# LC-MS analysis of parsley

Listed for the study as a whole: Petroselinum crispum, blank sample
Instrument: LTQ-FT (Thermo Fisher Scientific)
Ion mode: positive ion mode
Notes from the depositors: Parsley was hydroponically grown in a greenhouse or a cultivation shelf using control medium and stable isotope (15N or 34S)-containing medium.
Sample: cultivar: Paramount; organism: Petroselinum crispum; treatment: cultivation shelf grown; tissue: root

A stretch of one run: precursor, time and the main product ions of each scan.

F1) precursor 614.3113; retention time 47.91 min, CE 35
m/z:
254.2320 311.0698 319.0615 335.3134 347.3799 412.2375 468.3564 473.4838 578.3480 597.6976
INTENSITY:
0.261 0.909 0.453 0.565 0.317 0.261 0.379 1.000 0.721 0.377

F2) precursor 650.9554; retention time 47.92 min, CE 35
m/z:
271.1150 433.1181 475.2623 519.1727 565.2883
INTENSITY:
1.000 0.053 0.037 0.605 0.067

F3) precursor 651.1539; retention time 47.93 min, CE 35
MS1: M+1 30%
m/z:
271.0964 433.1505 475.1800 519.2363 565.2108
INTENSITY:
1.000 0.056 0.030 0.628 0.068

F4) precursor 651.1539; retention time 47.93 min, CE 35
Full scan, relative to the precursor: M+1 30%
m/z:
271.0838 272.1356 433.1109 475.1817 519.1735 520.1506 565.1317
INTENSITY:
1.000 0.149 0.050 0.026 0.596 0.136 0.053

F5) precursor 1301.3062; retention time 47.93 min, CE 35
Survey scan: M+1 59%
m/z:
988.0050 1301.3015
INTENSITY:
1.000 0.950

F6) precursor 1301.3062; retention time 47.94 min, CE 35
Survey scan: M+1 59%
m/z:
617.4544 931.8528 1162.2223 1185.3470 1242.9097 1256.1879
INTENSITY:
0.555 1.000 0.858 0.578 0.802 0.435

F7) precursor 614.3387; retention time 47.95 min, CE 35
m/z:
433.0263 458.3299 467.2261 468.0312 484.7382 515.9536 559.3627
INTENSITY:
0.362 1.000 0.309 0.362 0.861 0.268 0.493

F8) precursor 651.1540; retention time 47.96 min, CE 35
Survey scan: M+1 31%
m/z:
271.1038 272.0664 433.1385 475.2305 519.1782 520.1706 565.1785
INTENSITY:
1.000 0.158 0.045 0.046 0.656 0.143 0.072

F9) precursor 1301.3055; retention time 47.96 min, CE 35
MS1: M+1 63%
m/z:
817.9417 989.5488 1019.7052 1241.1118
INTENSITY:
1.000 0.966 0.999 0.635

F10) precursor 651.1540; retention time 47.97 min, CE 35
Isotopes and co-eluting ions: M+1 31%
m/z:
271.0867 272.0925 273.1548 404.2645 433.1498 434.1713 476.2381 519.1741 520.2007 521.2485 566.1710
INTENSITY:
0.925 0.918 0.105 0.027 0.026 0.067 0.046 0.181 1.000 0.181 0.092

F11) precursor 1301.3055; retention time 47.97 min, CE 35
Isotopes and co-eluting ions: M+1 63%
m/z:
1024.2548 1089.6742 1194.9028
INTENSITY:
0.507 1.000 0.837

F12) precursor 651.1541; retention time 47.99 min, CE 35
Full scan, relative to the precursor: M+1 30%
m/z:
271.0657 272.1740 403.2067 433.2418 475.2023 519.1951 520.2919 565.1956
INTENSITY:
1.000 0.153 0.020 0.055 0.032 0.611 0.104 0.076

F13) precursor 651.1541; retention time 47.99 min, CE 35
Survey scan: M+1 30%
m/z:
271.0860 272.0688 273.0837 404.2407 433.3303 434.1588 476.1819 502.2215 519.3376 520.1959 521.1690 565.4965 566.1873 567.0975 634.1711
INTENSITY:
1.000 0.876 0.125 0.030 0.035 0.062 0.064 0.024 0.305 0.831 0.175 0.024 0.106 0.021 0.022

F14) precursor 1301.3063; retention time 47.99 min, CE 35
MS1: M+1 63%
m/z:
814.3689 998.8462 1116.4636 1252.3564 1258.8569
INTENSITY:
0.374 0.264 1.000 0.294 0.136

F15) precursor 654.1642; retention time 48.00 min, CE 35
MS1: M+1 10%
m/z:
271.0943 272.0872 273.0820 274.1969 405.2383 433.1293 434.1345 435.1747 476.2166 477.1270 503.2497 519.2059 520.3052 521.2198 522.1407 566.9528 568.1249 609.2440
INTENSITY:
0.986 0.804 0.660 0.083 0.024 0.027 0.029 0.066 0.036 0.052 0.022 0.164 0.350 1.000 0.157 0.123 0.026 0.020

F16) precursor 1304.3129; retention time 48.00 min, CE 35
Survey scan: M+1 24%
m/z:
675.2668
INTENSITY:
1.000

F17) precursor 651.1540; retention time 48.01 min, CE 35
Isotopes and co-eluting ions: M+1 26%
m/z:
271.0905 272.0895 273.1928 404.2921 433.2267 434.2379 475.1408 476.2004 502.1535 519.3434 520.2037 521.1923 565.4389 566.2752
INTENSITY:
0.978 1.000 0.115 0.027 0.027 0.071 0.024 0.041 0.021 0.296 0.888 0.169 0.022 0.084

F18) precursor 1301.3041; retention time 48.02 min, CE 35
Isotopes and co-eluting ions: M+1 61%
m/z:
1025.5275 1038.4196 1052.9585 1108.6177 1140.6443 1257.8625 1273.6621
INTENSITY:
1.000 0.242 0.543 0.226 0.243 0.240 0.294

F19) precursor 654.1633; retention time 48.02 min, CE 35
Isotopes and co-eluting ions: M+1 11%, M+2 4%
m/z:
271.0860 272.0619 273.0611 274.1089 405.3674 432.9798 434.2048 435.2458 477.2175 519.1901 520.1813 521.1703 522.2548 567.1087
INTENSITY:
0.974 0.722 0.589 0.066 0.022 0.023 0.030 0.051 0.062 0.157 0.237 1.000 0.142 0.114

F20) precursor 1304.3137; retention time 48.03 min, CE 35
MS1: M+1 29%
m/z:
640.6809 1009.8940 1050.9165 1171.6910
INTENSITY:
1.000 0.662 0.376 0.789

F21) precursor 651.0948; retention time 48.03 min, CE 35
m/z:
271.1433 403.2123 433.1042 475.3395 519.1484 565.2254
INTENSITY:
1.000 0.021 0.062 0.033 0.596 0.053

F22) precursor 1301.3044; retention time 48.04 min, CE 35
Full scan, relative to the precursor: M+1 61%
m/z:
729.4768 1022.8842 1041.1215 1101.9060 1140.1086 1258.7878 1284.7883
INTENSITY:
1.000 0.509 0.275 0.462 0.307 0.213 0.259

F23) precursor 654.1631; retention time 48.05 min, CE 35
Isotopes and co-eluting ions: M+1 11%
m/z:
271.0948 272.0569 273.1420 274.1723 405.2510 434.2020 435.2604 477.1833 519.1773 520.1506 521.2076 522.2980 566.2477 567.2487 635.0843
INTENSITY:
0.877 0.624 0.492 0.045 0.025 0.041 0.051 0.040 0.151 0.238 1.000 0.121 0.024 0.104 0.028

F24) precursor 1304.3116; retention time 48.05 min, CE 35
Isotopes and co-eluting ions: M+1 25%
m/z:
819.0525 1045.0062 1081.6095 1232.5420 1275.8939
INTENSITY:
0.555 1.000 0.577 0.687 0.651

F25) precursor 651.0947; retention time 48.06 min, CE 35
m/z:
271.0564 403.1989 433.0253 475.2005 519.2275 565.2680
INTENSITY:
1.000 0.021 0.049 0.028 0.578 0.047

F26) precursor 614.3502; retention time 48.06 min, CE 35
m/z:
195.1407 396.9036 472.1210 495.3944 516.7639 538.4149 554.0801 595.3720 596.3388
INTENSITY:
0.570 0.657 0.500 0.717 1.000 0.638 0.273 0.218 0.342

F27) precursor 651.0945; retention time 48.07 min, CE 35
m/z:
271.0707 403.1362 433.1022 475.1680 519.1633 565.1448
INTENSITY:
1.000 0.021 0.050 0.031 0.574 0.051

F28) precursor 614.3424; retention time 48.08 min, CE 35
m/z:
283.2023 324.8853 528.1393 577.1935 586.6098 604.3798 614.3489
INTENSITY:
0.130 0.158 0.823 1.000 0.213 0.258 0.098

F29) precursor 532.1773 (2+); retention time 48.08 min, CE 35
m/z:
179.1117 307.5143 308.1976 360.2549 369.7307 394.0355 416.2467 449.6266 458.7408 467.7999 468.4229 514.1790 573.3652 609.5330 738.6016 756.5483 777.1684 787.2803
INTENSITY:
0.065 0.049 0.144 0.068 0.046 0.062 0.073 0.050 0.458 1.000 0.053 0.051 0.064 0.071 0.072 0.095 0.047 0.068

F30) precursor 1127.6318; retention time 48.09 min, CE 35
m/z:
432.1667 715.6289 808.3712 965.2740 1034.0244 1067.2672 1068.0371 1094.4760
INTENSITY:
0.087 0.264 0.122 0.623 1.000 0.284 0.332 0.155

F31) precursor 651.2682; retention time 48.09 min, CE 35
m/z:
271.0663 433.1205 475.2384 519.1155 565.1545
INTENSITY:
1.000 0.052 0.031 0.602 0.060

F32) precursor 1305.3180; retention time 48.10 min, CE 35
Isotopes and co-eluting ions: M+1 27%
m/z:
933.0806 994.0413
INTENSITY:
0.824 1.000

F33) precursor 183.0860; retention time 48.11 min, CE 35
m/z:
68.9494 83.9424 99.0393 104.9039 111.0686 123.1568 129.1056 137.0352 138.9159 141.8421 147.0102 154.9920 165.0261 166.0738 168.0478
INTENSITY:
0.038 0.024 0.038 0.043 0.063 0.036 0.067 0.034 0.054 0.179 0.504 0.048 1.000 0.057 0.043

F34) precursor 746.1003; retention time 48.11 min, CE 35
m/z:
265.0882 406.4563 477.4009 525.9396 550.2556 614.1050 616.5261 626.5501 636.8257 652.6785 683.4769 700.2469 701.0628 709.3127 713.1882 715.1623 718.4118 727.4007
INTENSITY:
0.164 0.245 0.225 0.155 0.158 0.366 0.399 0.164 0.197 0.159 0.222 1.000 0.163 0.223 0.258 0.162 0.333 0.924

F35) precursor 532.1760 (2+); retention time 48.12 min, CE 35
m/z:
304.5359 308.2504 369.7334 385.6805 403.3121 416.2064 430.3553 449.7395 458.9404 467.7134 494.9797 523.6472 549.5080 609.2807 740.6949 756.4695 758.3875 787.2882
INTENSITY:
0.051 0.182 0.048 0.039 0.049 0.166 0.093 0.156 0.506 1.000 0.212 0.104 0.040 0.081 0.041 0.040 0.033 0.051

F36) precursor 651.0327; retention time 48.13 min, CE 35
m/z:
271.0901 403.2728 433.1622 475.1989 519.1589 565.1910
INTENSITY:
1.000 0.021 0.047 0.026 0.573 0.050

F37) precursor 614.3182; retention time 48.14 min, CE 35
m/z:
241.0681 286.1710 347.3996 420.7195 449.1182 475.5051 499.3043 526.0129 538.3231 541.2563 570.2440 586.3810 595.9476 596.7056
INTENSITY:
0.151 0.434 0.553 0.592 0.159 0.188 0.360 0.260 0.313 0.392 0.219 0.231 0.188 1.000

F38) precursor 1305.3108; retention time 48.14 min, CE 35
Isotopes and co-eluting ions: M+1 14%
m/z:
1239.8619 1272.5623
INTENSITY:
0.389 1.000

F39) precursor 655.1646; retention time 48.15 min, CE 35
m/z:
271.1069 272.1264 273.1603 274.1053 275.0932 405.3282 434.1671 435.1107 436.1558 477.3796 478.3434 519.3004 520.4080 521.2874 522.2318 523.2053 567.2075 568.2570
INTENSITY:
0.726 1.000 0.586 0.323 0.037 0.040 0.034 0.046 0.032 0.027 0.050 0.068 0.338 0.432 0.918 0.122 0.029 0.091

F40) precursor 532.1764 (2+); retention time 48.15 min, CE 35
m/z:
308.2802 322.1732 360.9033 384.1738 403.3297 416.1127 450.0792 458.6245 459.3835 467.7176 468.4360 472.3730 495.0378 514.2952 523.2866 738.3911 787.4236 790.4468
INTENSITY:
0.085 0.125 0.110 0.082 0.217 0.262 0.391 0.130 0.195 1.000 0.093 0.085 0.143 0.076 0.122 0.118 0.150 0.086

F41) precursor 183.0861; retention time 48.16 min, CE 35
m/z:
97.0572 105.0309 129.0772 133.8728 137.1444 138.8786 141.8242 146.9375 154.9564 165.0628 165.9611 168.1268
INTENSITY:
0.027 0.080 0.043 0.020 0.097 0.097 0.116 0.427 0.184 1.000 0.024 0.119

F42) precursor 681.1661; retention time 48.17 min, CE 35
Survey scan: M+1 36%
m/z:
258.1441 286.0967 301.1122 433.1449 463.2053 505.1677 519.1385 549.1530 595.2603 663.2969
INTENSITY:
0.027 0.105 1.000 0.036 0.063 0.020 0.026 0.605 0.038 0.025

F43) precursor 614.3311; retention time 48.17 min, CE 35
m/z:
273.0927 296.0755 374.1801 390.8585 422.1149 433.4692 451.4044 457.7938 466.2602 480.9055 514.5836 521.1646 549.5084 564.3010 567.3316 582.4611 586.3190 596.0209
INTENSITY:
0.212 0.192 0.216 0.192 0.238 1.000 0.126 0.108 0.273 0.244 0.266 0.284 0.400 0.128 0.121 0.155 0.120 0.451

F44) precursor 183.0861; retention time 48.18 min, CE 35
m/z:
104.8910 110.8833 115.9402 123.1089 129.1539 138.0636 139.0525 141.1309 141.9521 146.9817 154.9288 164.9456 166.0771 173.9674
INTENSITY:
0.083 0.031 0.021 0.070 0.064 0.035 0.034 0.042 0.253 0.327 0.081 1.000 0.078 0.023

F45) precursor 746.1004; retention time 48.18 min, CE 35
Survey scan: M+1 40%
m/z:
412.3352 462.2216 568.0834 614.1929 616.2678 617.0890 670.3465 700.1483 701.2855 702.3127 704.2107 705.1558 709.3887 717.3400 718.2360 722.9255 727.3848 728.3142
INTENSITY:
0.182 0.149 0.167 0.163 0.150 0.153 0.143 1.000 0.378 0.215 0.384 0.478 0.210 0.244 0.244 0.327 0.994 0.412

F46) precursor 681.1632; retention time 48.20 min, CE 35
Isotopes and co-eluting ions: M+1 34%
m/z:
258.1096 286.1620 301.2065 433.2553 463.2380 505.1597 549.1254 595.1652
INTENSITY:
0.027 0.091 1.000 0.026 0.043 0.033 0.619 0.058

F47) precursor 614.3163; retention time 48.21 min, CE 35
m/z:
258.2188 282.2992 307.2693 433.5207 434.5100 451.4976 452.4725 467.2266 524.0928 533.4210 534.8143 539.2496 540.8162 548.4022 549.2634 569.1133 595.4616 596.5995
INTENSITY:
0.295 0.241 0.251 0.312 0.460 0.558 0.479 0.589 0.225 0.323 0.421 0.371 0.675 0.471 0.263 0.257 0.491 1.000

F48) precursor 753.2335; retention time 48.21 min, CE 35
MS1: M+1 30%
m/z:
402.3799 446.3128 463.1448 505.4302 543.2430 556.7043 568.3484 591.4895 624.2682 653.4589 678.4517 680.0611 691.6079 706.9680 708.3349 709.2457 731.5502 735.4657
INTENSITY:
0.360 0.285 0.395 0.904 0.662 0.448 0.490 0.345 0.344 0.803 0.369 0.518 0.369 0.374 0.453 0.473 0.291 1.000

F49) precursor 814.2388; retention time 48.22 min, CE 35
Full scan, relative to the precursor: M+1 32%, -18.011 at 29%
m/z:
433.4346 442.1358 486.6769 510.3014 513.1862 521.3445 583.5636 615.8563 637.6201 651.3642 655.4760 667.5240 681.2947 748.0623 777.3181 784.3639 795.4926 796.6015
INTENSITY:
0.296 0.282 0.208 0.339 0.213 0.220 1.000 0.295 0.320 0.289 0.447 0.434 0.409 0.251 0.867 0.257 0.931 0.300

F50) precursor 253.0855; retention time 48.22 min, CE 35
m/z:
132.9261 150.9423 167.1656 168.1575 175.0127 189.0862 193.1753 205.0653 207.1619 209.1197 211.1506 217.1467 223.2627 225.0732 234.0864 235.1033 236.2099 238.0911
INTENSITY:
0.042 0.459 0.041 0.104 0.073 0.058 0.112 0.052 0.103 0.040 0.064 0.190 0.042 0.121 0.138 1.000 0.150 0.079

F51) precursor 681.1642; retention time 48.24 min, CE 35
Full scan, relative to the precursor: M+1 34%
m/z:
258.0831 286.1173 301.1344 433.3309 463.1846 505.1265 549.2306 595.1835
INTENSITY:
0.031 0.093 1.000 0.026 0.058 0.032 0.556 0.070

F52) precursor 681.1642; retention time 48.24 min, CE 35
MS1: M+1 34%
m/z:
258.0899 286.0573 287.0551 301.0802 302.2155 433.2316 463.1391 505.2036 549.1648 550.2417 595.1777 637.1714
INTENSITY:
0.029 0.099 0.022 1.000 0.223 0.024 0.049 0.036 0.505 0.175 0.076 0.023

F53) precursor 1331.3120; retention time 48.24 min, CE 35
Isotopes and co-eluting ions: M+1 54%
m/z:
1069.0562 1159.7510 1286.7434 1308.1250 1315.0492
INTENSITY:
0.360 1.000 0.146 0.659 0.900

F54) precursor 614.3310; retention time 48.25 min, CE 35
m/z:
307.2369 321.2650 328.2878 428.3787 433.4490 434.4948 448.1741 451.3976 452.2564 467.2033 476.2049 485.4033 526.2535 539.3737 570.9536 578.3940 595.7824 596.5692
INTENSITY:
0.060 0.053 0.046 0.041 1.000 0.145 0.041 0.130 0.058 0.045 0.042 0.084 0.087 0.040 0.046 0.040 0.158 0.238

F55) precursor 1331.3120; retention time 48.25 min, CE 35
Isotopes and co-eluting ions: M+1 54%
m/z:
393.3736 512.4321 548.6581 560.5375 935.6324 1168.6274 1202.6370 1265.1581 1314.9851
INTENSITY:
0.112 0.416 0.376 0.137 0.237 0.310 0.398 0.670 1.000

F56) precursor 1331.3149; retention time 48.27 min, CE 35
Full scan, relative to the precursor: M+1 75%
m/z:
891.7648 967.4642 1312.6141
INTENSITY:
0.246 0.635 1.000

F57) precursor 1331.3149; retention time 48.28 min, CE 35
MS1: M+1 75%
m/z:
611.1655 965.5624 997.5957 1169.3359 1176.7352 1181.5349 1247.5958 1309.3276 1314.6028
INTENSITY:
0.406 0.402 0.544 0.261 0.868 0.269 0.186 1.000 0.435

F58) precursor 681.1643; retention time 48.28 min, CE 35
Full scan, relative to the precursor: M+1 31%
m/z:
286.1133 287.1143 301.1618 302.1386 303.0992 434.2202 463.1414 464.1127 465.2401 506.1823 507.2920 549.3365 550.2076 551.2042 596.1960 597.2324 638.2032 664.1614
INTENSITY:
0.100 0.103 0.955 1.000 0.230 0.022 0.029 0.055 0.021 0.060 0.021 0.216 0.694 0.251 0.113 0.039 0.025 0.021

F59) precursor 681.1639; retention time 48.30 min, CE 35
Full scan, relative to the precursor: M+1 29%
m/z:
258.1877 286.1074 301.1035 302.2214 463.1626 505.1760 549.2003 550.2483 595.1119 596.2319
INTENSITY:
0.024 0.095 1.000 0.185 0.040 0.033 0.445 0.148 0.071 0.021

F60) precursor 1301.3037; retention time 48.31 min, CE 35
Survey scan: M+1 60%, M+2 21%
m/z:
860.8427 1168.6570
INTENSITY:
0.699 1.000
